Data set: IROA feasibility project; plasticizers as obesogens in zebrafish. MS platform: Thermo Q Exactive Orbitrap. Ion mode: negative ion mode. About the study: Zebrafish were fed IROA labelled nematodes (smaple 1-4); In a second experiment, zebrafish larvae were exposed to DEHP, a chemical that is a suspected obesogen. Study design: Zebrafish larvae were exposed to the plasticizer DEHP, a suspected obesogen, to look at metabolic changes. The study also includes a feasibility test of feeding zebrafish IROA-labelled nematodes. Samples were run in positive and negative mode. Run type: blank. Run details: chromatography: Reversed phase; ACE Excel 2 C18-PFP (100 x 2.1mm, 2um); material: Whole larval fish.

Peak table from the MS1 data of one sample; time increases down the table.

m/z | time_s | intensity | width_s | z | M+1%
241.107 | 618 | 1.8e4 | 3 | - | -
264.012 | 618 | 6.1e4 | 8 | - | -
180.030 | 618 | 2.8e4 | 9 | - | -
245.056 | 618 | 2.2e4 | 2 | - | -
319.131 | 618 | 7.0e4 | 2 | 1 | 17
378.919 | 619 | 4.6e4 | 49 | - | -
215.128 | 619 | 3.8e4 | 2 | 1 | 10
243.124 | 619 | 3.1e4 | 3 | - | -
294.843 | 620 | 4.0e4 | 3 | - | -
292.846 | 620 | 1.9e4 | 2 | - | -
296.841 | 620 | 1.8e4 | 2 | - | -
273.171 | 621 | 3.0e4 | 2 | 1 | 17
112.955 | 621 | 1.8e4 | 25 | - | -
113.016 | 621 | 1.7e4 | 21 | - | -
225.113 | 622 | 3.0e4 | 2 | 1 | 9
443.153 | 624 | 2.4e4 | 2 | 1 | 21
449.277 | 624 | 4.9e4 | 3 | 1 | 30
88.988 | 624 | 4.2e4 | 4 | - | -
180.973 | 624 | 1.9e5 | 50 | - | -
439.246 | 624 | 1.7e4 | 2 | - | -
201.114 | 625 | 2.1e4 | 3 | - | -
283.119 | 625 | 3.3e4 | 2 | 1 | 16
85.004 | 626 | 1.2e5 | 12 | - | -
211.098 | 626 | 9.1e4 | 3 | 1 | 12
112.989 | 626 | 5.7e4 | 8 | - | -
119.947 | 626 | 3.7e4 | 50 | - | -
285.133 | 627 | 1.6e4 | 3 | - | -
237.111 | 627 | 6.8e4 | 2 | 1 | 14
514.895 | 627 | 1.9e4 | 49 | - | -
92.025 | 628 | 6.8e4 | 19 | - | -
83.036 | 628 | 1.9e4 | 28 | - | -
283.155 | 629 | 1.7e4 | 4 | - | -
439.247 | 629 | 4.6e4 | 2 | 1 | 19
287.150 | 629 | 5.5e4 | 2 | 1 | 18
93.008 | 630 | 3.8e4 | 6 | - | -
227.129 | 630 | 2.9e4 | 3 | - | -
171.103 | 631 | 5.2e4 | 3 | 1 | 13
85.004 | 631 | 1.2e5 | 8 | - | -
363.120 | 632 | 5.1e4 | 3 | 1 | 21
329.233 | 633 | 3.4e4 | 3 | 1 | 23
180.079 | 633 | 3.1e4 | 4 | - | -
243.946 | 633 | 1.7e4 | 50 | - | -
92.007 | 633 | 8.5e4 | 8 | - | -
253.144 | 633 | 1.9e4 | 2 | - | -
417.214 | 633 | 1.8e4 | 3 | 1 | 13
173.118 | 634 | 9.2e4 | 3 | 1 | 12
153.007 | 634 | 2.4e4 | 7 | - | -
255.160 | 634 | 2.2e4 | 3 | 1 | 25
211.098 | 634 | 2.1e4 | 3 | - | -
236.018 | 634 | 1.6e4 | 6 | - | -
129.976 | 635 | 8.6e4 | 50 | - | -
112.989 | 635 | 5.4e4 | 7 | - | -
93.008 | 635 | 3.8e4 | 7 | - | -
92.025 | 635 | 6.6e4 | 10 | - | -
90.998 | 635 | 2.5e4 | 18 | - | -
378.151 | 635 | 2.4e4 | 2 | 1 | 23
310.165 | 635 | 1.5e5 | 2 | 1 | 17
278.152 | 635 | 2.6e4 | 2 | 1 | 8
300.135 | 635 | 2.1e4 | 2 | - | -
372.135 | 635 | 2.0e4 | 2 | - | -
104.954 | 635 | 7.9e4 | 50 | - | -
271.154 | 635 | 2.1e4 | 3 | - | -
112.998 | 636 | 7.3e4 | 34 | - | -
170.944 | 636 | 3.2e4 | 50 | - | -
449.277 | 636 | 1.9e5 | 2 | 1 | 27
335.124 | 636 | 8.5e4 | 3 | 1 | 17
210.040 | 636 | 6.6e4 | 4 | 1 | 13
439.246 | 636 | 4.9e4 | 2 | 1 | 22
85.004 | 637 | 1.3e5 | 5 | - | -
102.949 | 638 | 1.8e4 | 50 | - | -
169.087 | 639 | 6.9e4 | 3 | 1 | 13
90.999 | 639 | 2.6e4 | 16 | - | -
267.086 | 639 | 2.3e4 | 3 | 1 | 11
112.953 | 639 | 1.7e4 | 50 | - | -
113.018 | 639 | 1.7e4 | 44 | - | -
298.138 | 639 | 2.4e4 | 2 | - | -
335.124 | 641 | 1.2e5 | 2 | 1 | 18
287.150 | 641 | 1.7e4 | 3 | - | -
271.154 | 641 | 2.5e4 | 2 | 1 | 18
248.960 | 641 | 1.4e5 | 50 | - | -
85.004 | 642 | 1.2e5 | 5 | - | -
112.989 | 642 | 5.4e4 | 3 | - | -
141.092 | 643 | 2.4e4 | 3 | - | -
92.007 | 643 | 7.7e4 | 6 | - | -
146.966 | 643 | 3.6e4 | 50 | - | -
238.931 | 643 | 3.9e4 | 49 | - | -
329.233 | 643 | 1.7e4 | 3 | - | -
403.197 | 643 | 3.7e4 | 3 | 1 | 24
229.144 | 644 | 2.0e4 | 3 | - | -
285.170 | 644 | 2.3e4 | 3 | 1 | 22
94.980 | 645 | 1.9e4 | 30 | - | -
227.129 | 645 | 4.0e4 | 3 | 1 | 14
452.921 | 645 | 2.4e4 | 48 | - | -
82.971 | 646 | 2.0e4 | 40 | - | -
94.925 | 646 | 1.6e4 | 44 | - | -
92.007 | 647 | 7.9e4 | 7 | - | -
92.025 | 647 | 7.4e4 | 7 | - | -
225.150 | 647 | 6.3e4 | 3 | - | -
306.919 | 647 | 3.4e4 | 49 | - | -
223.098 | 647 | 1.8e4 | 3 | - | -
112.955 | 647 | 1.7e4 | 11 | - | -
165.056 | 647 | 2.9e4 | 3 | - | -
85.004 | 648 | 1.2e5 | 4 | - | -
93.008 | 648 | 3.5e4 | 5 | - | -
229.144 | 649 | 3.1e4 | 3 | 1 | 17
374.906 | 649 | 1.9e4 | 46 | - | -
241.145 | 650 | 5.1e4 | 6 | 1 | 18
93.008 | 650 | 3.4e4 | 2 | - | -
316.947 | 651 | 6.9e4 | 49 | 1 | 9
384.936 | 651 | 3.3e4 | 49 | - | -
239.129 | 651 | 1.7e4 | 3 | - | -
169.087 | 651 | 4.1e4 | 3 | - | -
489.105 | 651 | 2.1e4 | 2 | 1 | 25
135.971 | 651 | 3.8e4 | 51 | - | -
120.057 | 652 | 2.4e4 | 51 | - | -
314.183 | 652 | 4.2e4 | 3 | - | -
496.073 | 652 | 2.2e4 | 4 | - | -
164.084 | 652 | 1.9e4 | 2 | - | -
367.117 | 652 | 5.3e4 | 3 | - | -
230.502 | 652 | 3.2e4 | 2 | - | -
350.068 | 652 | 2.3e4 | 3 | - | -
229.772 | 652 | 2.2e4 | 2 | - | -
316.120 | 652 | 2.1e4 | 4 | - | -
155.862 | 653 | 1.1e5 | 1 | - | -
92.025 | 653 | 8.3e4 | 7 | - | -
369.121 | 653 | 1.8e4 | 2 | - | -
276.145 | 653 | 9.5e4 | 2 | 1 | 9
428.086 | 653 | 7.0e4 | 3 | - | -
326.127 | 653 | 5.3e4 | 3 | 1 | 19
98.995 | 653 | 4.3e4 | 2 | - | -
619.243 | 653 | 3.5e4 | 2 | - | -
586.274 | 653 | 3.1e4 | 2 | - | -
350.099 | 653 | 2.8e4 | 2 | - | -
613.224 | 653 | 2.0e4 | 2 | - | -
233.148 | 653 | 2.0e4 | 1 | - | -
157.064 | 653 | 1.8e5 | 2 | - | -
328.116 | 653 | 7.2e4 | 2 | - | -
564.293 | 653 | 6.6e4 | 1 | 1 | 29
401.132 | 653 | 6.3e4 | 2 | - | -
545.241 | 653 | 5.0e4 | 2 | 1 | 36
90.979 | 653 | 1.9e4 | 15 | - | -
171.020 | 653 | 1.8e4 | 3 | - | -
259.876 | 653 | 1.8e4 | 2 | - | -
551.255 | 653 | 1.3e5 | 2 | 1 | 31
736.393 | 653 | 1.2e5 | 2 | 1 | 49
84.081 | 653 | 1.1e5 | 2 | - | -
266.116 | 653 | 9.5e4 | 2 | 1 | 10
156.268 | 653 | 7.7e4 | 2 | - | -
804.382 | 653 | 3.6e4 | 1 | - | -
376.070 | 653 | 3.2e4 | 3 | - | -
314.101 | 653 | 2.0e4 | 3 | - | -
736.401 | 654 | 1.1e5 | 2 | - | -
434.101 | 654 | 6.3e4 | 3 | 1 | 12
156.273 | 654 | 5.2e4 | 2 | - | -
356.087 | 654 | 4.2e4 | 3 | - | -
285.126 | 654 | 2.9e4 | 10 | - | -
541.227 | 654 | 2.6e4 | 1 | - | -
730.383 | 654 | 2.0e4 | 1 | - | -
356.013 | 654 | 1.8e4 | 2 | - | -
93.008 | 654 | 4.5e4 | 35 | - | -
159.074 | 654 | 2.1e4 | 2 | - | -
274.147 | 654 | 1.9e4 | 2 | - | -
429.088 | 654 | 1.7e4 | 2 | - | -
315.117 | 654 | 1.8e5 | 3 | - | -
431.229 | 654 | 2.7e4 | 2 | - | -
91.026 | 654 | 2.0e4 | 21 | - | -
489.105 | 654 | 1.9e4 | 2 | - | -
92.007 | 654 | 1.0e5 | 3 | - | -
502.090 | 654 | 2.4e4 | 2 | - | -
187.134 | 655 | 2.6e4 | 3 | - | -
91.029 | 655 | 1.8e4 | 3 | - | -
89.024 | 655 | 2.4e4 | 83 | - | -
304.914 | 656 | 3.0e4 | 30 | - | -
309.170 | 656 | 3.1e4 | 3 | 1 | 21
196.025 | 656 | 7.9e4 | 14 | - | -
92.025 | 656 | 7.4e4 | 8 | - | -
170.944 | 656 | 3.1e4 | 30 | - | -
297.047 | 656 | 2.9e4 | 3 | 1 | 30
85.004 | 658 | 1.3e5 | 12 | - | -
397.221 | 658 | 1.3e5 | 3 | 1 | 22
465.207 | 658 | 2.4e4 | 2 | 1 | 23
121.944 | 658 | 1.7e4 | 30 | - | -
271.192 | 658 | 4.7e4 | 3 | 1 | 17
365.210 | 658 | 3.4e4 | 2 | 1 | 21
162.019 | 659 | 3.2e4 | 2 | - | -
301.166 | 659 | 4.2e4 | 2 | 1 | 14
269.139 | 659 | 2.2e4 | 3 | 1 | 12
83.036 | 659 | 2.0e4 | 13 | - | -
92.928 | 660 | 2.0e4 | 30 | - | -
361.140 | 660 | 4.1e4 | 2 | 1 | 23
207.102 | 660 | 2.0e4 | 3 | - | -
248.080 | 660 | 1.7e4 | 10 | 2 | 26
112.989 | 660 | 5.1e4 | 2 | - | -
251.126 | 660 | 4.6e4 | 2 | - | -
329.177 | 660 | 3.6e4 | 2 | 1 | 31
310.930 | 661 | 6.0e4 | 30 | 1 | 5
243.160 | 661 | 2.1e4 | 3 | - | -
446.907 | 662 | 2.3e4 | 29 | - | -
213.149 | 662 | 1.8e4 | 3 | - | -
378.919 | 662 | 4.1e4 | 29 | 1 | 7
